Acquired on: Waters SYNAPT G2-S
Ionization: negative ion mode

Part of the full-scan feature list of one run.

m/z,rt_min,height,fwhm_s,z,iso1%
236.056,4.88,3.1e2,5,-,-
187.097,4.88,3.1e2,26,-,-
377.182,4.90,7.7e2,4,-,-
427.197,4.90,4.8e2,13,-,-
472.167,4.90,4.2e2,6,-,-
405.213,4.91,2.4e3,5,1,25
219.138,4.91,8.5e2,4,-,-
266.138,4.91,5.3e2,6,-,-
247.060,4.91,5.1e2,6,-,-
207.012,4.91,5.0e2,25,-,-
355.139,4.91,4.5e2,4,-,-
331.117,4.91,4.4e2,13,-,-
447.222,4.91,3.0e2,7,-,-
479.109,4.91,2.9e2,36,-,-
240.124,4.93,3.9e3,6,-,-
243.123,4.93,2.8e3,6,1,14
273.170,4.93,1.9e3,6,1,13
265.105,4.93,8.4e2,7,-,-
353.033,4.93,7.1e2,24,-,-
385.150,4.93,3.8e2,9,-,-
429.096,4.93,3.3e2,6,-,-
544.048,4.93,3.2e2,9,1,56
199.134,4.93,3.1e2,18,-,-
389.123,4.93,3.0e2,5,-,-
183.102,4.93,2.6e2,10,-,-
361.150,4.95,3.4e3,6,1,24
429.213,4.95,2.4e3,6,1,32
204.066,4.95,8.9e2,6,-,-
444.188,4.95,8.1e2,5,-,-
288.127,4.95,6.3e2,5,-,-
417.213,4.95,6.2e2,9,-,-
371.134,4.95,5.4e2,5,-,-
223.061,4.98,2.7e3,6,-,-
283.050,4.98,1.5e3,7,-,-
203.068,4.98,1.5e3,6,-,-
237.053,4.98,1.2e3,6,-,-
443.166,4.98,1.1e3,6,-,-
437.149,4.98,1.0e3,4,-,-
245.043,4.98,8.6e2,7,-,-
137.097,4.98,7.7e2,6,-,-
